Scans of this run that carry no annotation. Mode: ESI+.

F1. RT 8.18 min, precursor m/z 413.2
237.2 100
341.2 32
395.2 31
283.7 26
377.2 17
192.0 15
191.8 14
191.9 14
270.5 14
341.3 13
353.3 13
200.6 12
128.4 12
128.4 11
343.3 11
192.0 11
191.8 10
409.8 9

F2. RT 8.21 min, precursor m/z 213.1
195.1 100
53.8 30
53.8 25
53.8 23
53.8 22
69.1 17
177.1 17
85.3 15
69.1 14
200.6 14
92.0 14
128.4 12
69.0 11
69.1 11
191.8 10
191.9 10
91.9 10
91.9 9

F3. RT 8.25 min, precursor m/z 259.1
231.1 100
241.1 63
70.1 60
215.1 23
165.1 22
69.1 22
103.1 19
69.1 16
91.9 16
217.1 15
69.1 15
69.0 14
213.1 13
85.3 13
200.6 13
191.9 12
92.1 11
192.0 11

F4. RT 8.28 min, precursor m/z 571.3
395.1 100
335.3 87
475.3 59
299.2 40
341.2 39
317.2 29
283.7 28
467.3 26
191.8 15
493.3 15
191.9 14
474.9 13
343.3 13
191.8 12
200.6 12
262.9 11
191.9 10
192.1 10

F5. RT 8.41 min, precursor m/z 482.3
271.2 100
306.2 44
341.2 41
347.1 36
283.7 30
467.3 24
192.0 19
200.6 17
253.2 15
464.2 15
128.4 14
128.5 13
191.8 13
447.2 12
191.9 11
128.5 11
474.9 11
262.9 10

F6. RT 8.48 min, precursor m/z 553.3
331.2 100
201.2 53
341.2 47
283.7 37
377.2 37
467.3 33
424.3 28
192.0 22
192.1 21
200.6 20
143.2 19
191.9 19
229.2 18
239.8 17
199.7 16
211.1 16
191.9 15
343.3 15

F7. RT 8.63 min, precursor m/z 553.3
376.2 100
331.2 74
424.3 56
392.3 47
201.2 39
229.2 26
187.1 19
211.1 13
390.3 12
341.2 8
467.3 7
535.3 7
169.1 6
283.7 6
261.1 6
159.1 5
247.2 5
185.1 4

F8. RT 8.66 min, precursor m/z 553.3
376.2 100
331.2 78
424.3 59
201.2 54
341.2 39
392.3 38
283.7 31
390.3 29
229.2 27
467.3 26
187.1 25
200.6 15
211.1 14
262.9 13
191.9 13
474.9 12
192.0 12
191.8 11

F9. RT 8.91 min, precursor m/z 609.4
591.4 100
433.3 72
341.2 45
467.3 31
283.7 25
573.3 23
192.0 20
200.6 18
572.7 16
343.3 16
191.9 15
262.9 13
207.7 13
192.1 12
192.0 11
199.7 11
572.8 10
191.9 10

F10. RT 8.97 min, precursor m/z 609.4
591.4 100
433.3 49
415.3 37
573.3 27
397.3 18
341.2 13
467.3 8
283.7 7
192.0 7
572.7 7
200.6 5
262.9 5
343.3 5
379.3 4
191.9 4
239.8 4
191.9 3
192.0 3

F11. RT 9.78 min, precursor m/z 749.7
375.3 100
341.2 16
467.3 11
283.7 11
572.1 10
672.9 10
200.6 6
239.5 5
262.9 4
343.3 4
475.0 4
199.7 4
349.0 3
307.7 3
207.7 3
684.0 3

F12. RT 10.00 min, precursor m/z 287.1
177.1 100
69.1 22
283.7 22
69.1 19
69.0 18
91.9 17
85.3 16
200.6 12
69.1 12
191.9 11
92.0 11
92.0 11
191.8 10
192.0 10
91.9 10
69.1 10
69.1 10
69.1 10

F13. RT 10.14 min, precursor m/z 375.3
313.2 100
211.2 26
341.2 12
283.7 8
200.6 6
91.9 6
92.0 5
191.8 4
262.9 4
343.3 4
92.0 4
92.0 4
128.4 4
192.0 3
137.1 3
191.8 3
192.0 3

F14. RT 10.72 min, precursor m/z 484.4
467.4 100
341.3 30
283.7 20
200.6 14
128.5 11
192.0 10
262.9 10
192.0 10
128.4 10
474.9 9
191.9 9
191.8 9
207.7 8
191.8 8
317.1 8
128.5 8
353.3 7
270.5 7

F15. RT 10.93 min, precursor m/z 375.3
313.2 100
341.3 36
283.7 23
211.2 20
91.9 18
191.9 16
200.6 15
92.0 14
191.8 12
192.0 12
192.0 11
343.3 11
92.0 10
92.0 10
128.4 9
357.2 9
353.3 8
128.5 8

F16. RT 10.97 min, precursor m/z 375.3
313.2 100
341.3 36
283.7 29
211.2 26
191.9 15
92.0 13
200.6 12
199.7 12
92.0 11
270.5 11
192.0 11
192.0 11
92.0 10
262.9 10
92.1 10
120.2 10
343.3 9
128.5 9

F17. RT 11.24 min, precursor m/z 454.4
437.3 100
341.3 22
283.7 14
200.6 9
192.1 9
128.5 7
191.9 7
191.9 7
343.3 6
262.9 4
128.6 4
207.7 4
341.3 4
192.1 4
270.6 4
192.1 4
341.2 4
143.2 4

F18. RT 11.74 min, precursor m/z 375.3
313.2 100
341.3 43
283.7 29
211.2 20
200.6 17
92.0 16
92.0 16
262.9 15
207.7 15
270.5 14
192.1 14
192.0 13
92.0 13
92.0 13
343.3 13
128.4 12
120.2 12
128.5 12

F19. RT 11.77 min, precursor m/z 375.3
313.2 100
341.3 41
283.7 26
211.2 22
92.0 20
191.9 17
92.0 16
92.1 14
262.8 14
200.6 14
343.3 13
128.5 13
207.7 12
199.7 11
270.5 11
192.1 10
128.6 10
273.4 8

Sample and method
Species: Homo sapiens
MS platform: LTQ Orbitrap
Run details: time: 0 min; method: positive ionization, DDA, LTQ Orbitrap; material: urine; treatment: bilberry (Vaccinium myrtillus) supplement
Study: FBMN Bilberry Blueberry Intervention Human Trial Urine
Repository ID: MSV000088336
